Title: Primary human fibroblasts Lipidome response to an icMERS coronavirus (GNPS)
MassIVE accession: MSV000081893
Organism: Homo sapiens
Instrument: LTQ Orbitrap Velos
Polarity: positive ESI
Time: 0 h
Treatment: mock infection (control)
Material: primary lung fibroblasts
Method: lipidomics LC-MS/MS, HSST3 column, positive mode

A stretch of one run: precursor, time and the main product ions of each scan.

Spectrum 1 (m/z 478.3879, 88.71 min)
123.1153 | 5
167.9941 | 5
263.9030 | 7
304.9034 | 20
322.9133 | 35
360.8369 | 35
418.8535 | 11
419.8509 | 100
437.8572 | 5

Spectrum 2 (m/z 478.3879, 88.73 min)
317.3842 | 7
347.3338 | 8
364.1995 | 6
376.7132 | 6
391.3341 | 7
393.1092 | 15
404.3596 | 14
415.3074 | 6
416.4680 | 6
418.3409 | 19
419.2674 | 23
420.2807 | 23
421.2698 | 14
423.4476 | 5
432.4502 | 5
433.4747 | 11
436.5032 | 10
442.3108 | 11
443.5197 | 9
449.9235 | 6
460.4482 | 100
461.4397 | 98
462.4702 | 9
469.4838 | 7
470.5254 | 5

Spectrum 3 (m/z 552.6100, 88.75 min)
296.3424 | 55
297.3351 | 12
300.3035 | 6
313.2040 | 7
496.3423 | 13
534.6940 | 100
535.6418 | 57

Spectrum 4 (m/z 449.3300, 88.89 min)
100.1396 | 8
123.0902 | 4
141.1534 | 34
149.0717 | 5
289.1708 | 23
290.2020 | 45
291.1714 | 53
307.3785 | 5
308.2676 | 15
309.2397 | 14
361.3732 | 6
386.6654 | 6
389.3750 | 18
391.4724 | 16
393.2379 | 7
403.4544 | 8
421.4805 | 5
431.5137 | 100
433.2553 | 8

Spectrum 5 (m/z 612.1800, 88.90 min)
149.0443 | 38
151.0409 | 9
167.0550 | 8
221.0834 | 37
222.0841 | 9
223.0799 | 18
239.0940 | 25
240.0950 | 7
241.0903 | 11
266.9980 | 7
281.0500 | 15
282.0504 | 7
283.0470 | 12
283.2624 | 8
285.0085 | 40
286.0088 | 18
287.0055 | 30
299.0606 | 25
300.0609 | 12
301.0578 | 23
346.9742 | 7
355.0686 | 63
356.0690 | 39
357.0661 | 100
400.9825 | 8
402.9816 | 16
417.0341 | 11
420.9919 | 15

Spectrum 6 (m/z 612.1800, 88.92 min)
283.1942 | 7
355.1028 | 63
356.1027 | 40
357.0825 | 100
373.1514 | 5
579.1567 | 14
594.5190 | 8
595.4109 | 12

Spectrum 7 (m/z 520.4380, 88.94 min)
264.3128 | 4
371.1407 | 19
460.2209 | 10
461.4549 | 11
476.4531 | 5
478.4869 | 7
485.3759 | 6
502.4113 | 31
503.3559 | 100
512.1140 | 5

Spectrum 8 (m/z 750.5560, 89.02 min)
333.2717 | 14
364.3426 | 56
387.3557 | 22
390.3951 | 34
392.3896 | 11
444.2972 | 12
504.4547 | 11
517.9948 | 10
521.2097 | 17
578.3999 | 11
580.7594 | 15
588.5095 | 14
604.6818 | 11
609.5962 | 13
626.7028 | 48
652.7037 | 24
663.4852 | 10
664.9088 | 20
665.8506 | 15
690.5474 | 60
691.7201 | 19
692.5878 | 20
706.4939 | 10
707.4995 | 29
715.1562 | 24
715.8286 | 26
732.6321 | 100
733.7377 | 40

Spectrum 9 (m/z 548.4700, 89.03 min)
96.9229 | 71
99.0987 | 69
106.8792 | 71
132.9036 | 66
133.0852 | 81
233.9861 | 86
306.1445 | 100
307.2994 | 67
324.8106 | 67
434.3199 | 69
450.3053 | 75

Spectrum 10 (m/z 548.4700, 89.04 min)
290.2675 | 4
306.2571 | 7
333.0831 | 5
361.1928 | 7
362.2596 | 10
375.1207 | 5
418.4239 | 9
419.3764 | 7
447.3146 | 7
461.1402 | 5
466.2354 | 4
467.1588 | 7
471.3820 | 10
473.6833 | 5
474.4639 | 8
475.4603 | 72
486.4390 | 5
488.1351 | 12
489.2496 | 19
490.2714 | 11
506.4767 | 8
512.8019 | 13
513.5181 | 6
530.4967 | 100
531.5064 | 68
532.2047 | 5
540.4477 | 5
541.2170 | 4

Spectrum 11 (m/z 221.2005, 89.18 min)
118.1526 | 9
121.1613 | 7
135.1731 | 8
136.9138 | 6
137.9354 | 8
150.9878 | 6
161.1340 | 13
163.1458 | 22
165.1406 | 15
179.1092 | 32
192.1191 | 4
193.1905 | 15
203.1545 | 100
204.0485 | 20

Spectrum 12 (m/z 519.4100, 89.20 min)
281.0809 | 16
295.2801 | 5
327.3072 | 6
333.2332 | 8
358.2831 | 6
389.2586 | 8
417.3718 | 6
423.4048 | 5
431.4804 | 9
434.2153 | 5
442.3156 | 6
443.4792 | 5
445.3301 | 10
457.6646 | 5
458.3914 | 8
459.3415 | 26
460.3060 | 13
461.3457 | 16
475.3604 | 11
476.9090 | 5
483.4791 | 11
484.4142 | 5
489.5503 | 6
497.5173 | 5
501.4078 | 100
502.2875 | 20
503.2070 | 26
510.9632 | 9
